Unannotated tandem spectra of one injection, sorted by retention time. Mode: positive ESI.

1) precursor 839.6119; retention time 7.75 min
strong (>30%): 839.6061 781.5574
medium (5-30%): 781.5890 781.5771 781.5653 781.5416 781.5297 781.5219 781.4705
weak (<5%): 780.5505

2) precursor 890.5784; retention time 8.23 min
strong (>30%): 890.5825 890.5741 780.5785 780.5508 780.5430
medium (5-30%): 873.5586 613.5115

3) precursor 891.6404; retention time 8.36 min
strong (>30%): 891.6411 891.6326 833.6154 833.5787 833.5706
medium (5-30%): 833.5542 832.5959

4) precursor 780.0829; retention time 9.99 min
strong (>30%): 780.0840 780.0761 775.6115 775.5958 775.5840 775.5761 753.6010
medium (5-30%): 753.5894

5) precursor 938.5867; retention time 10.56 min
strong (>30%): 938.5961 938.5831 938.5745
medium (5-30%): 856.6032 856.5494

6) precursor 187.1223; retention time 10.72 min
strong (>30%): 187.1230
medium (5-30%): 169.9651 145.0992 145.0941 127.9598 127.0871 88.0233 58.0697

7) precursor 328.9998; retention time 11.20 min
strong (>30%): 329.0024
medium (5-30%): 252.9962 252.9917 250.9933 176.9953 176.9878 176.9821 174.9953 174.9879 98.9979 98.9839

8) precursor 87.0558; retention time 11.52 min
strong (>30%): 87.0570 87.0531
medium (5-30%): 59.0612 59.0558 59.0515
weak (<5%): 69.0722 59.0754 59.0710

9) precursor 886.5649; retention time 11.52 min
strong (>30%): 886.5729 886.5603
medium (5-30%): 842.5732 842.5444 842.5239 786.5902

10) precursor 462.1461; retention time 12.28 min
strong (>30%): 462.1477 445.1310 445.1251 445.1161 445.1102 429.0859 429.0771
medium (5-30%): 445.0983 341.0165

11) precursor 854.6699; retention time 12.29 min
strong (>30%): 854.6779 854.6696 796.6395 796.6315 796.6235 796.6155 796.6075 796.5836
medium (5-30%): 796.6474 796.5916 796.5637

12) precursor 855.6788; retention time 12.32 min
strong (>30%): 855.6893 855.6769 855.6687 797.6201 797.6041 797.5841
medium (5-30%): 797.6559 796.6188

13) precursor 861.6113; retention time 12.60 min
strong (>30%): 861.6144 861.6061
weak (<5%): 184.0758

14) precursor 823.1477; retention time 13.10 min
strong (>30%): 823.1572 823.1492 823.1370 812.6555 811.5965

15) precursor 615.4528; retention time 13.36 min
strong (>30%): 615.4591 615.4521 615.4451
medium (5-30%): 606.9153 59.0676

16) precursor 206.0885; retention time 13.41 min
strong (>30%): 206.0883 150.0281 150.0247 150.0212 149.0226
medium (5-30%): 149.0347 146.9155 58.0717

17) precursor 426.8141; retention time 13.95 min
strong (>30%): 426.8094
medium (5-30%): 417.8173 383.1907 125.0105

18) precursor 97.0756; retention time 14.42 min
strong (>30%): 97.0769 97.0742
medium (5-30%): 56.0545
weak (<5%): 69.0508 69.0390 56.0492 55.0551

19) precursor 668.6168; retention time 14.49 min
strong (>30%): 668.6218 668.6146 633.5787 633.5681
medium (5-30%): 633.5966 369.3455 369.3347 339.2969 339.2891 339.2839

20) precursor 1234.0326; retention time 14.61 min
strong (>30%): 1234.0421 1234.0222 837.6793 815.7104 815.6984 815.6822

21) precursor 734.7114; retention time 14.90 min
strong (>30%): 734.7326 734.7211 734.7096 734.6866
medium (5-30%): 735.1501 735.0313 734.7517 734.7441 734.6445 734.6292 734.6177 734.5947 734.5526 734.5373 734.5296 734.4875

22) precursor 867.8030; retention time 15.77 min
strong (>30%): 867.8278 867.8195 867.8029 867.7903 867.7779 867.7529 867.7446 867.7363 867.7279 867.7196
medium (5-30%): 867.8528 867.8403 867.7654 867.6988 867.6364
weak (<5%): 867.6155 867.5282

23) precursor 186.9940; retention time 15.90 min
strong (>30%): 186.9933 169.9667 169.9612 127.9564
medium (5-30%): 145.0973 127.9612 104.9901

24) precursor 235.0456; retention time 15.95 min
strong (>30%): 235.0467 235.0424 175.0288 175.0232

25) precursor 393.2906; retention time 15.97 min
strong (>30%): 393.2911
medium (5-30%): 168.0400 151.0232 150.0282 150.0230 149.0227 59.0675

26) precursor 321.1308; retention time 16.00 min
strong (>30%): 321.1334 321.1284
medium (5-30%): 59.0696

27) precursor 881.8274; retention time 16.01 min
strong (>30%): 881.8503 881.8376 881.8251 881.8125 881.7999 881.7579 881.7496 881.7328
medium (5-30%): 881.8796 881.8671 881.7831 881.7706 881.7244 881.6237 881.5985 881.5859 881.5734

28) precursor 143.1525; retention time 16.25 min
strong (>30%): 143.1552 143.1501 101.1092 84.0835
medium (5-30%): 101.9491 59.0513

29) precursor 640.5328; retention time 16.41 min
strong (>30%): 640.6011 640.5939 640.5832 640.5724 640.5653 640.5474 640.5403 640.5224 640.5117
medium (5-30%): 641.0303 640.6368 640.6118 640.3973 640.2543

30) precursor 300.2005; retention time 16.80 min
strong (>30%): 300.2046 300.1973 283.1798 283.1703 283.1632
medium (5-30%): 283.2630 242.0440 177.1092 133.0822
weak (<5%): 217.1505 182.0260

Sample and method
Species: Homo sapiens
Preparation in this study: Plasma lipid extraction; UPLC (ACQUITY H-Class) coupled to TripleTOF 5600 mass spectrometer.
Clinical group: cervical intraepithelial neoplasia grade 2/3
Material: plasma
Project: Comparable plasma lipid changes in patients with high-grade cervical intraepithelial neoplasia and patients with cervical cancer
